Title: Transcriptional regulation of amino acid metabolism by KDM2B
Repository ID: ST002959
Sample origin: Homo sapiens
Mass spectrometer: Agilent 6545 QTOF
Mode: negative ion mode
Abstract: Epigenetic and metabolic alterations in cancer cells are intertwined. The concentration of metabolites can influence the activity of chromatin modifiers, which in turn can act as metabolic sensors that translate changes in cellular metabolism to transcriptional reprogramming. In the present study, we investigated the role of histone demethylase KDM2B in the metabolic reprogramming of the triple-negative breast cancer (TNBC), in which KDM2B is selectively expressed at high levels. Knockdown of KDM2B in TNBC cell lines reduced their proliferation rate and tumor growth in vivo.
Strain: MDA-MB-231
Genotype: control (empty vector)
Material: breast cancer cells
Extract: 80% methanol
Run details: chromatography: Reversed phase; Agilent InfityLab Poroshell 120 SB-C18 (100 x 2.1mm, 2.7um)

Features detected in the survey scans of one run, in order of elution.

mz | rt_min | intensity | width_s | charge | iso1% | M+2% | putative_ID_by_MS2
307.1126 | 9.55 | 1.2e7 | 6 | 1 | 16 | 4 |
229.1341 | 9.55 | 5.6e5 | 5 | 1 | 16 | - |
351.1022 | 9.56 | 2.6e6 | 4 | 1 | 17 | - |
333.0920 | 9.84 | 6.8e5 | 5 | 1 | 18 | - |
553.2723 | 9.89 | 4.4e5 | 4 | 1 | 26 | 7 |
187.0965 | 9.94 | 4.1e6 | 6 | 1 | 11 | - |
174.9551 | 9.99 | 8.1e5 | 645 | - | - | - |
308.9984 | 10.03 | 4.4e5 | 109 | - | - | - |
421.0374 | 10.05 | 3.9e5 | 5 | 1 | 22 | - |
353.0494 | 10.05 | 2.2e7 | 5 | 1 | 21 | 4 |
171.1017 | 10.13 | 4.9e5 | 7 | 1 | 11 | - |
454.1117 | 10.16 | 1.0e7 | 4 | 1 | 22 | 7 |
454.1116 | 10.43 | 6.2e5 | 5 | 1 | 24 | 8 |
298.9430 | 10.52 | 1.8e6 | 5 | 1 | 4 | - |
96.9587 | 10.61 | 4.5e5 | 25 | - | - | - |
214.1445 | 10.77 | 6.2e5 | 5 | 1 | 12 | - |
454.1116 | 10.78 | 8.2e5 | 5 | 1 | 22 | 7 |
96.9682 | 10.78 | 4.3e5 | 4 | - | - | - |
365.1176 | 10.82 | 4.1e5 | 5 | 1 | 17 | - |
264.9915 | 10.86 | 6.9e5 | 34 | - | - | - |
96.9587 | 10.87 | 4.5e5 | 23 | - | - | - |
454.1118 | 10.94 | 1.8e7 | 5 | 1 | 22 | 8 |
476.0929 | 10.94 | 4.5e5 | 5 | 1 | 26 | 10 |
296.9976 | 10.94 | 3.9e5 | 22 | - | - | - |
201.1126 | 11.06 | 6.8e5 | 5 | 1 | 12 | - |
365.1176 | 11.09 | 2.1e6 | 5 | 1 | 18 | 4 |
96.9682 | 11.12 | 4.3e5 | 8 | - | - | - |
201.1126 | 11.24 | 1.8e6 | 5 | 1 | 11 | - | Sebacic acid, C10H18O4 [M-H]-
723.4290 | 11.36 | 9.9e5 | 4 | 1 | 36 | 10 |
365.1177 | 11.39 | 6.0e5 | 4 | 1 | 19 | - |
373.0106 | 11.42 | 4.6e5 | 140 | - | - | - |
341.0042 | 11.44 | 4.8e5 | 91 | - | - | - |
96.9682 | 11.65 | 4.3e5 | 224 | - | - | - |
291.0071 | 11.79 | 4.6e5 | 22 | - | - | - |
228.1601 | 11.90 | 3.5e6 | 4 | 1 | 13 | 1 |
259.0008 | 12.00 | 4.1e5 | 12 | - | - | - |
256.9853 | 12.02 | 6.1e5 | 10 | 1 | 8 | - |
221.0254 | 12.03 | 4.5e5 | 159 | - | - | - |
173.1171 | 12.19 | 5.5e5 | 5 | - | - | - |
215.1282 | 12.36 | 1.6e6 | 5 | - | - | - |
401.0883 | 12.40 | 4.0e5 | 3 | 1 | 23 | - |
514.2850 | 12.51 | 9.7e5 | 5 | 1 | 31 | 4 |
357.0615 | 12.53 | 5.6e5 | 4 | 1 | 21 | - |
314.9885 | 12.54 | 6.9e5 | 8 | 1 | 8 | - |
251.1284 | 12.57 | 6.2e5 | 4 | 1 | 14 | - | C14H19O4-
193.0862 | 12.59 | 1.3e6 | 5 | 1 | 13 | - |
881.5257 | 12.66 | 7.7e5 | 4 | 1 | 42 | 14 |
251.0923 | 12.67 | 1.2e6 | 6 | 1 | 11 | - |
207.1019 | 12.67 | 9.1e5 | 6 | 1 | 12 | - |
253.1448 | 12.76 | 5.3e5 | 5 | 1 | 16 | - |
242.1761 | 12.89 | 3.6e7 | 4 | 1 | 14 | 1 |
278.1531 | 12.89 | 1.0e6 | 4 | 1 | 13 | 31 |
310.1636 | 12.89 | 7.8e5 | 4 | 1 | 14 | - |
881.5257 | 12.94 | 1.7e6 | 5 | 1 | 46 | 12 |
420.2516 | 13.18 | 3.9e7 | 5 | 1 | 25 | 4 |
374.2455 | 13.18 | 7.2e6 | 5 | 1 | 23 | 3 |
410.2224 | 13.18 | 3.5e6 | 5 | 1 | 22 | 29 |
785.4751 | 13.18 | 5.7e5 | 4 | 1 | 45 | 31 |
795.5040 | 13.18 | 5.3e5 | 4 | 1 | 51 | 14 |
229.1441 | 13.31 | 2.2e6 | 4 | 1 | 13 | - |
190.9277 | 13.55 | 2.5e6 | 24 | 1 | 3 | 9 |
146.9376 | 13.55 | 1.2e6 | 23 | - | - | - |
160.8410 | 13.55 | 6.2e5 | 21 | - | - | - |
162.8379 | 13.56 | 6.0e5 | 21 | 1 | 3 | 33 |
309.1712 | 13.65 | 9.0e5 | 5 | 1 | 19 | - |
293.1757 | 13.69 | 9.1e5 | 4 | 1 | 18 | 3 |
256.1919 | 13.76 | 4.1e5 | 4 | 1 | 17 | - |
315.1817 | 13.82 | 7.9e5 | 4 | 1 | 19 | - | C16H27O6-
293.1761 | 13.82 | 7.8e5 | 4 | 1 | 18 | - |
224.0924 | 13.86 | 5.9e5 | 5 | 1 | 11 | - |
194.0816 | 13.96 | 8.2e5 | 4 | - | - | - |
243.1603 | 14.15 | 3.0e6 | 4 | 1 | 14 | - |
405.0991 | 14.23 | 9.3e5 | 4 | 1 | 24 | - |
514.2851 | 14.23 | 7.7e5 | 4 | 1 | 26 | 4 |
285.1260 | 14.33 | 6.0e5 | 7 | 1 | 18 | - |
270.2076 | 14.51 | 8.4e5 | 4 | 1 | 14 | - |
349.0721 | 14.58 | 1.1e7 | 4 | 1 | 22 | 3 |
395.0769 | 14.58 | 1.5e6 | 4 | 1 | 23 | - |
179.0092 | 14.71 | 4.6e5 | 4 | 1 | 8 | - |
327.1640 | 14.76 | 4.2e5 | 5 | 1 | 20 | - |
266.1038 | 14.79 | 4.3e5 | 4 | 1 | 15 | - |
257.1759 | 14.87 | 7.1e5 | 4 | 1 | 15 | - |
481.1306 | 14.87 | 4.5e5 | 4 | 1 | 33 | - |
347.0932 | 14.94 | 8.2e5 | 4 | 1 | 23 | - |
365.0665 | 14.94 | 4.8e5 | 4 | 1 | 21 | - |
387.2872 | 14.97 | 6.6e5 | 4 | 1 | 21 | 3 |
277.1810 | 15.11 | 8.2e5 | 4 | 1 | 16 | 1 |
233.1545 | 15.17 | 3.9e5 | 5 | 1 | 15 | - |
425.1042 | 15.19 | 2.1e7 | 5 | 1 | 29 | 4 |
277.0498 | 15.19 | 6.3e5 | 162 | - | - | - |
277.1920 | 15.29 | 9.5e6 | 4 | 1 | 17 | 1 |
323.1980 | 15.29 | 2.1e6 | 4 | 1 | 19 | 3 |
234.1862 | 15.29 | 1.0e6 | 4 | 1 | 16 | - |
313.1696 | 15.29 | 9.3e5 | 4 | 1 | 17 | 28 |
275.1655 | 15.30 | 9.2e5 | 4 | 1 | 18 | - |
221.1544 | 15.48 | 1.7e6 | 4 | 1 | 15 | - |
271.1916 | 15.49 | 7.5e5 | 4 | 1 | 14 | - |
423.1243 | 15.52 | 7.6e5 | 5 | 1 | 27 | - |
469.0940 | 15.60 | 4.1e5 | 6 | - | - | - |
363.0883 | 15.64 | 5.1e5 | 4 | 1 | 27 | - |
305.1869 | 15.69 | 1.8e6 | 4 | 1 | 18 | 2 |
501.1354 | 15.69 | 7.9e5 | 5 | 1 | 35 | 6 |
351.1927 | 15.69 | 4.7e5 | 4 | 1 | 19 | - |
250.1451 | 15.95 | 5.1e5 | 4 | - | - | - |
269.2126 | 16.00 | 7.0e5 | 5 | 1 | 16 | - |
285.2070 | 16.04 | 5.4e5 | 4 | 1 | 16 | - |
265.1480 | 16.15 | 9.5e6 | 6 | 1 | 13 | 4 |
271.2276 | 16.15 | 8.8e5 | 7 | 1 | 18 | - |
276.1606 | 16.21 | 4.5e5 | 4 | 1 | 17 | - |
243.1962 | 16.39 | 5.2e5 | 4 | 1 | 16 | - |
297.1530 | 16.45 | 1.6e6 | 15 | 1 | 18 | 5 |
269.2125 | 16.49 | 4.7e5 | 4 | 1 | 16 | - |
309.1739 | 16.71 | 9.4e5 | 6 | 1 | 14 | - |
269.2126 | 16.75 | 5.2e5 | 4 | 1 | 17 | - |
377.2001 | 16.76 | 5.6e5 | 4 | 1 | 16 | 4 |
279.1635 | 16.87 | 4.6e5 | 7 | 1 | 17 | 4 |
257.2121 | 16.91 | 5.4e5 | 4 | 1 | 16 | - |
297.2434 | 16.96 | 5.4e5 | 7 | 1 | 21 | - |
353.2004 | 17.01 | 4.4e5 | 6 | 1 | 20 | 4 |
269.2126 | 17.02 | 1.1e6 | 3 | 1 | 16 | - |
299.2594 | 17.02 | 5.9e5 | 10 | 1 | 21 | 3 |
311.1686 | 17.15 | 3.4e6 | 17 | 1 | 19 | 4 |
271.2276 | 17.37 | 2.4e6 | 4 | 1 | 19 | 2 | C16H31O3-
293.1792 | 17.61 | 2.2e6 | 7 | 1 | 14 | 4 |
271.2276 | 17.65 | 1.1e6 | 4 | 1 | 17 | 2 |
297.2432 | 17.65 | 4.0e5 | 4 | 1 | 16 | - |
285.2435 | 17.79 | 4.1e5 | 4 | 1 | 18 | - | C17H33O3-
326.1882 | 17.83 | 4.8e5 | 22 | - | - | - |
325.1847 | 17.86 | 2.6e6 | 22 | - | - | - |
297.2430 | 17.91 | 6.6e5 | 3 | 1 | 20 | - |
581.5277 | 17.99 | 5.1e5 | 25 | - | - | - |
535.3865 | 18.11 | 1.7e6 | 65 | 1 | 35 | 9 |
457.3716 | 18.11 | 9.2e5 | 44 | - | - | - |
549.4007 | 18.11 | 5.9e5 | 59 | - | - | - |
299.2594 | 18.23 | 1.9e6 | 4 | 1 | 21 | 2 |
609.5568 | 18.23 | 5.0e5 | 29 | - | - | - |
283.2639 | 18.30 | 5.3e5 | 8 | 1 | 22 | - |
339.2001 | 18.58 | 4.4e5 | 13 | 1 | 19 | 5 |
290.0698 | 18.60 | 4.4e5 | 40 | - | - | - |
177.0182 | 18.62 | 5.4e5 | 285 | - | - | - |
176.0217 | 18.62 | 4.4e5 | 227 | - | - | - |
119.0315 | 18.63 | 5.3e5 | 56 | - | - | - |
190.0375 | 18.63 | 5.2e5 | 43 | - | - | - |
188.0388 | 18.63 | 4.1e5 | 37 | - | - | - |
277.0497 | 18.64 | 1.2e6 | 43 | 1 | 13 | - |
275.0575 | 18.64 | 1.1e6 | 44 | - | - | - |
246.0623 | 18.64 | 5.6e5 | 39 | - | - | - |
319.0639 | 18.64 | 4.6e5 | 40 | - | - | - |
232.0467 | 18.65 | 2.2e6 | 44 | - | - | - |
276.0540 | 18.65 | 1.8e6 | 44 | - | - | - |
231.0500 | 18.65 | 1.1e6 | 43 | - | - | - |
130.0159 | 18.65 | 4.2e5 | 43 | - | - | - |
233.0430 | 18.67 | 1.7e6 | 45 | - | - | - |
234.0450 | 18.68 | 8.7e5 | 42 | - | - | - |
105.0157 | 18.69 | 2.2e6 | 46 | - | - | - |
151.0214 | 18.69 | 1.0e6 | 48 | - | - | - |
235.0406 | 18.69 | 8.3e5 | 42 | - | - | - |
150.0251 | 18.69 | 4.8e5 | 48 | - | - | - |
174.9551 | 18.70 | 1.8e6 | 62 | - | - | - |
248.0245 | 18.70 | 1.6e6 | 35 | - | - | - |
159.0074 | 18.70 | 1.2e6 | 40 | - | - | - |
247.0280 | 18.70 | 6.1e5 | 29 | - | - | - |
189.0351 | 18.70 | 3.9e5 | 38 | - | - | - |
249.0204 | 18.71 | 1.7e6 | 33 | - | - | - |
104.0194 | 18.71 | 1.1e6 | 44 | - | - | - |
205.0132 | 18.72 | 7.7e6 | 40 | - | - | - |
204.0167 | 18.72 | 5.4e6 | 40 | - | - | - |
219.0275 | 18.72 | 4.5e6 | 46 | 1 | 25 | 25 |
203.0203 | 18.72 | 1.4e6 | 38 | - | - | - |
158.0108 | 18.72 | 9.1e5 | 38 | - | - | - |
307.0410 | 18.72 | 6.9e5 | 51 | - | - | - |
191.0339 | 18.72 | 6.3e5 | 44 | - | - | - |
320.0608 | 18.74 | 6.4e5 | 42 | - | - | - |
236.0411 | 18.74 | 4.5e5 | 36 | - | - | - |
140.9926 | 18.75 | 4.2e5 | 65 | - | - | - |
174.0232 | 18.76 | 6.6e5 | 42 | - | - | - |
131.0123 | 18.76 | 5.5e5 | 44 | - | - | - |
217.0344 | 18.77 | 2.4e6 | 47 | - | - | - |
305.0491 | 18.77 | 9.3e5 | 51 | - | - | - |
261.0418 | 18.79 | 2.5e6 | 49 | - | - | - |
260.0456 | 18.79 | 7.9e5 | 50 | - | - | - |
216.0379 | 18.79 | 5.4e5 | 50 | - | - | - |
218.0309 | 18.81 | 5.1e6 | 47 | - | - | - |
306.0446 | 18.82 | 1.2e6 | 51 | - | - | - |
262.0379 | 18.83 | 4.1e6 | 48 | - | - | - |
263.0343 | 18.83 | 2.9e6 | 48 | - | - | - |
179.0136 | 18.83 | 4.3e5 | 34 | - | - | - |
304.0525 | 18.83 | 3.9e5 | 48 | - | - | - |
96.9587 | 19.79 | 2.7e6 | 62 | - | - | - |
505.9878 | 19.97 | 5.3e5 | 134 | - | - | - |
190.9277 | 21.67 | 8.3e5 | 12 | 1 | 3 | 8 |
146.9373 | 21.67 | 4.0e5 | 12 | 1 | 3 | - |
190.9277 | 22.05 | 1.1e6 | 25 | - | - | - |
146.9372 | 22.07 | 5.4e5 | 26 | - | - | - |
190.9277 | 26.45 | 1.2e6 | 18 | 1 | 3 | 8 |
146.9373 | 26.45 | 5.6e5 | 17 | - | - | - |
